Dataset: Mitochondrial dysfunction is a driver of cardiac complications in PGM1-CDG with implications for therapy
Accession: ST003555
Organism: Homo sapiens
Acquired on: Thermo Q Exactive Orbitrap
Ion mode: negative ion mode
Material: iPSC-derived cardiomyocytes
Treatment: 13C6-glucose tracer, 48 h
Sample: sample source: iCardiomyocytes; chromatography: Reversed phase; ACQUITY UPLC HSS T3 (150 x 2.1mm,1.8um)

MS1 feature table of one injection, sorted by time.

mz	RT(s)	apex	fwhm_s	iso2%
287.368	1849	2.9e6	13	-
505.724	1849	2.6e6	10	-
759.663	1849	1.7e6	13	-
350.358	1849	1.5e6	14	-
537.586	1849	6.0e5	5	-
529.719	1849	5.1e5	14	-
658.684	1849	4.8e5	15	-
250.346	1849	9.8e6	11	-
413.496	1849	4.7e6	15	-
585.640	1849	4.6e6	14	-
249.340	1849	3.4e6	10	-
299.369	1849	2.1e6	10	-
312.379	1849	2.1e6	9	-
412.490	1849	1.8e6	13	-
110.976	1849	1.6e6	197	-
255.558	1849	1.4e6	5	-
530.725	1849	1.3e6	13	-
504.717	1849	1.2e6	5	-
248.333	1849	1.2e6	6	-
363.367	1849	1.0e6	7	-
532.735	1849	9.5e5	10	-
286.362	1849	9.0e5	7	-
745.647	1849	9.0e5	6	-
240.233	1849	8.0e5	6	-
290.347	1849	7.9e5	13	-
247.326	1849	5.0e5	5	-
413.374	1850	6.0e6	10	-
382.295	1850	2.1e6	14	-
577.653	1850	2.0e6	10	-
599.655	1850	1.5e6	15	-
893.648	1850	1.2e6	5	-
701.734	1850	7.3e5	15	-
596.695	1850	6.9e5	13	-
253.358	1850	4.9e6	11	-
662.706	1850	6.2e5	11	-
648.726	1850	5.3e5	7	-
576.647	1850	5.3e5	8	-
559.423	1850	5.3e5	19	-
254.360	1851	3.3e6	9	-
584.633	1851	1.1e6	14	-
254.351	1851	9.6e5	9	-
253.819	1851	8.0e5	9	-
254.334	1851	7.7e5	10	-
380.280	1851	6.3e5	7	-
96.009	1851	9.9e5	352	-
774.681	1851	5.0e5	7	-
253.194	1852	8.7e5	4	-
130.944	1853	1.3e7	9	-
100.934	1853	6.0e6	2	-
376.321	1853	8.7e5	9	-
482.580	1853	7.0e5	7	-
445.320	1853	6.3e5	8	-
227.201	1853	6.1e6	13	-
253.371	1853	3.1e6	8	-
432.384	1853	1.2e6	11	-
253.821	1853	7.0e5	5	-
698.295	1853	6.7e5	17	-
288.371	1853	6.3e5	12	-
467.453	1853	6.1e5	13	-
353.268	1854	1.5e6	7	-
524.299	1854	4.9e5	13	-
337.377	1855	8.9e5	17	-
254.382	1855	2.9e6	4	-
253.376	1855	8.9e5	5	-
650.518	1855	6.6e5	7	-
442.365	1855	5.4e5	11	-
318.243	1856	1.2e7	7	2
254.378	1856	9.6e6	4	-
253.371	1856	3.0e6	5	-
255.381	1856	1.5e6	5	-
253.378	1856	4.9e5	9	-
254.380	1857	3.4e6	5	-
301.216	1857	1.5e6	6	-
252.365	1857	5.9e5	3	-
455.421	1857	5.1e5	11	-
253.374	1857	1.0e6	5	-
100.934	1858	6.1e6	249	-
643.675	1858	1.0e6	6	-
558.420	1858	9.2e5	145	-
87.045	1859	1.7e7	3	-
448.318	1859	3.0e6	12	5
388.296	1859	2.1e6	11	-
455.349	1859	8.5e5	14	-
255.369	1859	5.7e5	3	-
469.401	1861	4.9e5	9	-
397.307	1862	1.5e6	11	-
414.286	1862	5.0e5	12	-
130.944	1862	1.2e7	11	-
339.301	1863	2.4e6	10	-
299.258	1863	5.0e5	26	-
378.337	1865	7.9e6	9	3
415.317	1865	5.1e6	12	3
355.295	1865	4.1e6	13	-
383.174	1865	3.9e6	24	11
414.314	1865	1.7e6	12	-
424.343	1865	1.3e6	12	-
394.343	1865	6.3e5	8	-
443.349	1865	7.0e5	57	-
415.354	1866	7.7e5	13	-
454.365	1866	6.4e5	9	-
323.153	1866	1.1e6	16	-
481.401	1866	1.1e6	10	-
141.017	1867	5.8e6	96	-
530.370	1868	5.2e5	15	-
413.302	1869	6.2e5	20	-
125.097	1870	5.2e5	13	-
425.302	1870	4.8e5	16	-
254.249	1870	3.6e6	9	-
759.663	1870	1.5e6	12	13
773.679	1870	6.2e5	12	-
314.269	1871	9.8e5	10	-
87.009	1872	2.6e6	223	-
253.217	1872	7.4e6	13	-
439.318	1874	1.3e6	14	-
454.354	1875	6.9e5	14	-
556.386	1876	1.5e6	13	-
447.344	1876	8.0e5	11	-
411.322	1876	7.6e5	13	-
455.385	1878	9.8e6	12	4
431.341	1878	9.7e5	9	33
269.259	1878	5.1e5	14	-
395.364	1879	1.5e6	17	-
238.217	1879	7.4e5	13	-
532.389	1880	5.5e5	13	-
341.280	1880	6.4e5	13	-
578.491	1880	6.3e5	30	-
170.119	1881	2.6e6	17	-
130.944	1881	1.1e7	30	-
387.322	1881	5.7e6	16	2
267.244	1881	2.0e6	17	-
327.301	1881	7.0e5	14	-
220.207	1881	5.9e5	14	-
270.399	1882	2.0e6	10	-
269.393	1882	6.2e5	10	-
433.320	1882	5.1e5	23	-
467.349	1885	1.0e6	31	-
556.434	1886	7.1e5	15	-
346.285	1887	8.5e5	35	-
196.171	1887	5.5e5	42	-
75.009	1887	1.1e6	46	-
438.289	1887	5.1e5	10	-
407.327	1888	9.8e5	21	-
462.333	1888	6.3e6	10	3
402.312	1888	4.1e6	9	4
469.438	1888	5.7e5	10	-
241.217	1889	4.6e6	12	-
253.365	1889	2.3e6	34	-
369.275	1890	1.3e6	11	-
819.515	1890	8.3e5	35	-
498.355	1890	4.9e5	9	-
326.269	1891	1.7e6	20	-
425.338	1891	9.9e5	16	-
346.285	1891	8.2e5	3	-
337.285	1892	2.4e6	21	-
303.232	1892	2.0e6	12	7
386.290	1892	1.1e6	17	-
500.278	1893	4.9e5	32	-
457.364	1894	2.5e6	38	-
335.270	1894	1.5e6	11	-
283.239	1895	1.2e6	11	-
414.333	1895	1.2e6	9	-
346.285	1895	7.8e5	2	-
354.312	1895	5.4e5	9	-
469.365	1895	2.3e6	10	-
481.401	1895	1.7e6	9	-
409.343	1895	5.7e5	25	-
158.119	1897	6.4e6	50	-
279.232	1898	1.4e7	12	2
484.376	1898	5.7e5	12	-
346.285	1898	8.0e5	3	-
346.285	1900	8.4e5	3	-
114.092	1901	1.5e6	200	-
115.921	1902	1.4e7	5	-
459.380	1902	8.8e5	17	-
695.311	1903	1.5e7	9	8
413.290	1903	1.4e6	10	-
711.306	1903	7.6e5	9	-
77.260	1903	5.7e5	7	-
681.296	1903	4.9e5	9	-
447.344	1906	5.0e5	14	-
279.244	1907	9.3e5	16	-
346.286	1909	9.7e5	5	-
267.233	1909	7.4e5	14	-
354.264	1909	5.1e5	12	-
115.921	1909	1.7e7	9	-
355.295	1909	4.4e6	10	-
254.371	1911	5.0e6	13	-
159.122	1911	6.2e5	212	-
381.348	1912	1.3e6	13	-
441.370	1912	1.2e6	16	-
487.375	1912	9.5e5	14	-
393.284	1914	8.0e5	177	-
130.944	1914	1.0e7	9	-
314.269	1914	5.9e5	9	-
329.248	1915	7.2e5	10	-
455.422	1916	6.5e5	19	-
130.944	1917	9.7e6	3	-
426.370	1917	5.0e5	9	-
486.391	1917	9.6e5	9	-
458.404	1918	6.0e5	18	-
286.427	1918	4.4e6	8	-
406.307	1918	2.3e6	196	-
393.348	1919	3.4e6	8	-
285.421	1919	1.5e6	10	-
453.369	1920	1.3e6	17	-
583.353	1920	1.1e6	162	-
331.266	1920	8.3e6	170	-
439.318	1920	2.1e6	8	-
346.285	1920	1.1e6	11	-
130.944	1921	1.0e7	3	-
158.119	1921	7.1e6	164	-
108.996	1921	1.8e6	210	-
123.012	1921	1.0e6	194	-
473.360	1921	6.3e5	15	-
328.285	1921	5.1e5	10	-
257.239	1922	6.2e5	4	-
130.944	1923	1.0e7	3	-
337.321	1923	4.4e6	12	2
254.371	1923	4.1e6	6	-
75.009	1923	9.9e5	28	-
397.343	1923	8.6e5	10	-
255.225	1925	1.5e6	4	-
210.150	1925	5.6e6	153	-
381.259	1926	6.8e5	130	-
369.240	1926	6.5e5	119	-
587.508	1927	6.0e6	13	2
511.473	1927	4.7e6	7	5
601.523	1927	2.0e6	13	8
337.235	1927	1.4e6	13	-
315.253	1927	1.0e6	10	-
414.358	1927	6.1e5	10	-
301.238	1927	6.0e5	8	-
701.593	1927	9.9e5	14	15
443.385	1927	8.4e5	42	-
533.455	1927	5.2e5	7	-
367.243	1928	1.8e6	119	-
481.331	1928	5.4e5	119	-
526.459	1929	7.3e5	12	-
539.370	1929	5.5e5	21	-
523.376	1932	1.6e6	16	-
425.338	1932	8.9e5	17	-
499.331	1932	8.2e5	16	-
532.386	1933	1.0e6	15	-
326.269	1934	9.8e5	9	-
305.248	1936	6.2e5	11	-
433.356	1939	6.7e5	17	-
254.371	1939	3.3e6	3	-
432.384	1940	1.1e6	15	-
417.333	1941	7.6e5	14	-
254.371	1942	3.4e6	7	-
339.301	1942	8.1e5	46	-
75.009	1943	9.0e5	26	-
346.285	1943	8.7e5	15	-
531.475	1945	6.5e5	16	-
469.438	1946	5.3e5	10	-
885.546	1947	1.1e6	35	-
613.524	1947	6.4e5	12	-
536.444	1947	6.1e5	10	-
457.401	1947	9.7e6	16	4
473.396	1947	4.8e5	20	-
311.295	1948	5.8e6	19	-
299.270	1948	7.8e5	17	-
325.322	1948	6.2e5	17	-
254.371	1949	3.2e6	2	-
469.401	1949	1.9e6	12	-
341.316	1949	1.4e6	15	-
254.371	1950	3.3e6	34	-
401.338	1950	2.0e6	14	-
346.286	1950	9.9e5	7	-
378.337	1951	1.3e6	14	-
438.359	1951	4.1e6	16	4
888.555	1952	8.4e5	38	-
455.422	1953	1.2e6	12	-
534.464	1953	1.0e6	10	-
487.375	1953	7.3e5	20	-
353.316	1954	4.7e6	10	-
415.306	1955	1.3e6	10	-
454.354	1955	7.6e5	15	-
394.332	1956	7.4e5	12	-
329.199	1956	5.7e5	9	-
346.285	1957	1.0e6	5	-
346.285	1959	1.0e6	8	-
492.406	1960	9.5e5	10	-
538.395	1960	1.2e6	18	-
553.386	1961	2.2e6	17	-
513.347	1961	1.5e6	19	31
539.370	1961	5.7e5	17	-
431.341	1962	8.9e5	12	36
395.364	1962	4.9e6	11	3
455.385	1962	4.1e6	13	4
87.045	1964	1.6e7	5	-
463.328	1964	1.1e6	177	-
857.515	1964	5.2e5	23	-
75.009	1966	8.8e5	30	-
526.459	1968	1.4e6	24	-
346.285	1968	1.0e6	2	-
269.248	1969	1.7e6	27	-
537.391	1970	4.1e6	19	-
424.390	1970	7.3e5	17	-
279.244	1971	8.0e5	29	-
346.285	1971	1.1e6	3	-
335.270	1972	8.9e5	19	-
115.921	1972	1.5e7	6	-
130.944	1972	9.2e6	13	-
457.364	1972	6.6e5	21	-
346.285	1974	1.1e6	3	-
345.282	1976	6.0e6	112	-
115.921	1976	1.5e7	3	-
87.045	1977	1.6e7	2	-
346.285	1978	1.2e6	9	-
469.438	1983	1.3e6	14	-
346.285	1986	1.0e6	2	-
471.380	1986	8.0e5	10	-
411.359	1986	5.3e5	11	-
883.530	1990	1.8e6	26	-
346.285	1990	1.2e6	6	-
115.921	1990	1.6e7	15	-
405.304	1990	1.1e7	202	-
130.944	1991	9.1e6	10	-
156.013	1991	2.7e6	683	-
469.365	1992	5.7e5	35	-
445.354	1995	1.8e6	149	-
130.944	1996	8.9e6	5	-
75.009	1996	8.1e5	15	-
528.475	1997	3.1e6	27	6
429.370	1998	1.4e6	23	-
468.454	1998	1.1e6	33	-
130.944	2000	8.2e6	2	-
115.921	2001	1.7e7	13	-
345.282	2001	6.7e6	55	2
697.438	2001	6.1e5	147	-
492.406	2001	8.6e5	12	-
75.009	2001	8.0e5	12	-
505.375	2006	4.9e6	186	-
392.364	2006	2.1e6	12	-
509.433	2006	5.7e5	22	-
452.385	2007	3.5e6	11	5
705.552	2007	6.2e5	100	-
346.285	2008	1.2e6	7	-
841.499	2009	5.5e5	17	28
141.017	2010	5.6e6	62	-
817.500	2011	7.4e5	19	-
130.944	2012	8.8e6	4	-
75.009	2014	9.0e5	5	-
115.921	2015	1.7e7	21	-
130.944	2015	9.8e6	6	-
346.286	2015	1.1e6	6	-
87.045	2016	1.5e7	2	-
284.267	2018	1.1e7	3	-
346.285	2019	9.6e5	3	-
615.539	2020	1.8e6	10	8
629.555	2021	6.4e5	13	-
346.285	2021	9.6e5	12	-
365.267	2021	8.4e5	20	-
567.536	2021	7.0e5	8	-
130.944	2022	9.8e6	6	-
564.475	2022	6.0e5	39	-
793.500	2022	5.8e5	20	-
75.009	2025	8.1e5	10	-
87.045	2025	1.5e7	2	-
141.017	2028	6.7e6	17	-
75.009	2030	7.8e5	12	-
408.348	2031	8.2e5	11	-
87.045	2034	1.5e7	2	-
141.017	2036	9.1e6	8	-
130.944	2037	8.5e6	3	-
542.454	2037	5.1e5	19	-
87.045	2038	1.5e7	2	-
112.052	2039	1.0e6	375	-
346.285	2039	7.6e5	3	-
130.944	2041	9.8e6	8	-
346.285	2041	6.1e5	3	-
87.045	2044	1.6e7	19	-
141.017	2044	1.3e7	4	-
650.420	2045	6.0e5	21	-
554.446	2045	5.9e5	19	35
346.285	2045	5.7e5	2	-
346.285	2047	4.8e5	10	-
594.485	2048	1.2e6	18	-
578.491	2048	4.9e6	19	7
145.014	2053	7.6e5	55	-
75.009	2056	9.8e5	35	-
234.976	2058	2.6e6	45	-
96.960	2058	1.3e6	32	-
236.971	2058	1.0e6	43	-
308.147	2058	8.6e5	30	-
87.045	2060	1.4e7	3	-
223.020	2061	3.6e6	7	-
169.017	2062	9.4e5	73	-
254.371	2065	2.8e6	136	-
155.002	2065	1.1e6	24	-
96.970	2066	7.2e5	35	-
316.978	2068	7.3e5	19	-
240.121	2068	5.7e5	16	-
113.022	2069	5.8e6	28	-
99.006	2069	1.7e6	23	-
185.043	2069	1.0e6	23	-
134.047	2069	9.3e5	65	-
176.976	2069	5.3e5	12	-
130.944	2069	1.2e7	34	-
